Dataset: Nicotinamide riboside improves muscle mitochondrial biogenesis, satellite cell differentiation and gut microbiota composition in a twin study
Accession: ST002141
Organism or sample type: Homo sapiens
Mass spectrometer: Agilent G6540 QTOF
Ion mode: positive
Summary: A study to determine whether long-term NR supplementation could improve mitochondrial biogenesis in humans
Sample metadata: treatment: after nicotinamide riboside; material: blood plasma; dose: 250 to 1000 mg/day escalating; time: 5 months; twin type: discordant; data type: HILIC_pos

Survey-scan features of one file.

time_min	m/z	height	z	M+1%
3.03	601.514	6.3e2	-	-
3.03	156.112	4.4e2	-	-
3.03	224.128	4.2e2	-	-
3.03	289.291	4.1e2	-	-
3.04	181.169	5.0e2	-	-
3.04	229.197	4.4e2	-	-
3.04	227.213	4.1e2	-	-
3.04	340.351	4.0e2	-	-
3.05	203.063	8.1e2	-	-
3.05	381.339	6.2e2	-	-
3.05	708.495	4.3e2	-	-
3.05	105.042	4.1e2	-	-
3.06	391.342	8.3e2	-	-
3.06	341.169	7.7e2	-	-
3.06	557.446	6.3e2	-	-
3.06	222.112	5.6e2	-	-
3.06	187.059	4.7e2	-	-
3.06	197.129	4.5e2	-	-
3.07	150.112	1.0e3	-	-
3.07	601.519	6.5e2	-	-
3.07	288.090	4.3e2	-	-
3.07	524.371	4.3e2	-	-
3.07	885.546	4.3e2	1	55
3.07	256.178	4.1e2	-	-
3.07	406.326	3.9e2	-	-
3.07	114.091	3.9e2	-	-
3.08	243.207	5.8e2	-	-
3.08	538.538	5.0e2	-	-
3.08	484.400	5.0e2	-	-
3.08	213.144	4.5e2	-	-
3.09	440.381	5.3e2	-	-
3.09	142.098	4.8e2	-	-
3.11	114.055	9.8e2	-	-
3.11	603.532	8.6e2	-	-
3.11	199.129	7.6e2	-	-
3.11	150.126	5.1e2	-	-
3.11	214.181	5.0e2	-	-
3.11	139.049	4.8e2	-	-
3.11	883.531	3.8e2	-	-
3.12	428.339	6.9e2	-	-
3.12	193.142	5.2e2	-	-
3.12	364.302	4.0e2	-	-
3.13	285.298	7.1e2	-	-
3.13	679.511	5.7e2	-	-
3.13	80.948	4.0e2	-	-
3.13	352.324	3.9e2	-	-
3.14	125.937	1.4e3	-	-
3.14	127.935	7.8e2	-	-
3.14	223.216	6.2e2	-	-
3.14	604.538	4.0e2	-	-
3.15	628.500	7.9e2	-	-
3.15	168.123	7.3e2	-	-
3.15	372.275	4.6e2	-	-
3.16	614.484	1.7e3	-	-
3.16	364.340	1.3e3	-	-
3.16	195.186	5.9e2	-	-
3.16	195.149	5.9e2	-	-
3.16	158.963	5.8e2	-	-
3.16	601.471	4.3e2	-	-
3.17	571.460	8.9e2	-	-
3.17	256.263	4.6e2	-	-
3.18	584.473	1.1e3	-	-
3.18	203.063	5.4e2	-	-
3.18	498.401	4.7e2	-	-
3.19	145.985	7.2e2	-	-
3.19	322.284	6.5e2	-	-
3.19	210.160	4.5e2	-	-
3.19	174.124	3.9e2	-	-
3.19	410.346	3.8e2	-	-
3.20	469.392	8.7e2	-	-
3.20	337.143	8.2e2	-	-
3.20	577.518	6.5e2	-	-
3.20	237.232	5.9e2	-	-
3.20	213.197	5.1e2	-	-
3.21	336.310	7.8e2	-	-
3.21	365.342	4.4e2	-	-
3.22	227.174	1.3e3	-	-
3.22	336.316	1.2e3	-	-
3.22	575.502	1.2e3	1	40
3.22	226.104	6.0e2	-	-
3.22	234.221	5.5e2	-	-
3.22	272.234	5.0e2	-	-
3.22	208.134	4.5e2	-	-
3.23	60.081	7.5e2	-	-
3.24	347.315	5.6e2	-	-
3.24	206.191	4.0e2	-	-
3.25	254.161	7.3e2	-	-
3.25	203.066	5.0e2	-	-
3.25	289.291	4.4e2	-	-
3.25	157.134	4.2e2	-	-
3.26	190.912	1.1e3	-	-
3.26	230.187	6.1e2	-	-
3.26	227.155	5.8e2	-	-
3.27	526.755	9.9e2	-	-
3.27	701.410	9.3e2	1	53
3.27	274.874	8.5e2	-	-
3.27	422.303	8.4e2	-	-
3.27	466.292	6.8e2	-	-
3.27	281.090	5.9e2	-	-
3.27	322.286	5.0e2	-	-
3.28	610.716	8.3e2	-	-
3.28	575.490	7.4e2	-	-
3.28	862.604	6.7e2	-	-
3.28	694.680	5.9e2	-	-
3.28	603.519	4.3e2	-	-
3.29	460.768	2.2e3	-	-
3.29	183.006	8.4e2	-	-
3.30	156.042	2.0e3	-	-
3.30	1384.339	1.9e3	-	-
3.30	1214.420	1.7e3	1	63
3.30	1298.379	1.5e3	1	48
3.30	1005.518	9.1e2	-	-
3.30	714.645	8.5e2	-	-
3.30	533.342	6.4e2	-	-
3.30	630.690	6.3e2	-	-
3.30	1220.409	4.4e2	-	-
3.31	1300.378	2.0e3	-	-
3.31	1468.301	1.7e3	1	47
3.31	1552.264	1.4e3	-	-
3.31	1386.336	1.0e3	-	-
3.31	1217.420	8.3e2	-	-
3.31	1342.362	7.9e2	-	-
3.31	1550.264	7.6e2	1	68
3.31	965.536	7.5e2	-	-
3.31	1090.475	6.8e2	1	90
3.31	1467.308	5.9e2	-	-
3.31	294.844	5.9e2	-	-
3.31	262.253	5.6e2	-	-
3.31	233.080	5.2e2	-	-
3.31	1007.509	5.2e2	-	-
3.31	518.360	4.3e2	-	-
3.31	1344.368	3.8e2	-	-
3.32	1046.499	2.2e3	1	49
3.32	1218.415	1.3e3	-	-
3.32	429.297	1.3e3	1	40
3.32	1302.378	1.2e3	-	-
3.32	966.534	1.2e3	-	-
3.32	1006.519	1.1e3	-	-
3.32	517.350	1.1e3	-	-
3.32	1173.438	8.2e2	-	-
3.32	1174.929	5.0e2	2	109
3.32	1509.286	4.9e2	-	-
3.32	1049.000	3.9e2	2	199
3.33	628.687	1.9e3	-	-
3.33	503.334	1.6e3	1	32
3.33	371.256	1.4e3	1	33
3.33	376.807	8.9e2	-	-
3.33	489.318	8.1e2	-	-
3.33	1257.397	8.1e2	1	121
3.33	490.322	5.4e2	-	-
3.33	548.365	4.9e2	-	-
3.33	1052.491	4.1e2	-	-
3.34	1470.300	1.1e3	-	-
3.34	546.726	1.0e3	-	-
3.34	1089.477	1.0e3	-	-
3.34	473.324	9.3e2	-	-
3.34	1466.302	9.2e2	-	-
3.34	1385.342	8.6e2	-	-
3.34	1553.257	7.6e2	1	130
3.34	635.413	6.2e2	-	-
3.34	1594.246	6.1e2	1	108
3.34	577.371	5.4e2	1	59
3.34	265.131	5.0e2	-	-
3.34	417.283	4.3e2	-	-
3.34	1468.799	3.9e2	-	-
3.35	1130.455	2.1e3	1	41
3.35	591.387	8.9e2	1	43
3.35	1426.318	8.8e2	1	65
3.35	1174.434	7.9e2	-	-
3.35	1510.281	7.0e2	1	93
3.35	1341.355	6.1e2	-	-
3.35	1343.355	6.1e2	-	-
3.35	210.882	4.8e2	-	-
3.35	1004.515	4.6e2	-	-
3.35	1425.323	3.8e2	-	-
3.36	1216.422	2.1e3	-	-
3.36	547.360	1.6e3	-	-
3.36	963.532	1.2e3	-	-
3.36	1382.343	1.2e3	1	63
3.36	1301.379	9.3e2	-	-
3.36	714.652	8.2e2	-	-
3.36	416.284	7.8e2	-	-
3.36	534.347	5.1e2	-	-
3.36	1304.374	5.0e2	-	-
3.36	1388.336	5.0e2	-	-
3.36	1176.439	4.2e2	-	-
3.37	196.074	1.8e3	-	-
3.37	445.292	1.4e3	-	-
3.37	401.266	1.2e3	-	-
3.37	385.271	1.0e3	-	-
3.37	1553.771	5.5e2	-	-
3.37	462.768	5.0e2	-	-
3.38	459.308	2.0e3	1	32
3.38	561.376	6.6e2	-	-
3.39	129.102	5.2e2	-	-
3.40	125.108	1.3e3	-	-
3.40	357.240	9.1e2	-	-
3.40	266.153	8.1e2	-	-
3.40	189.054	7.8e2	-	-
3.40	672.525	6.0e2	-	-
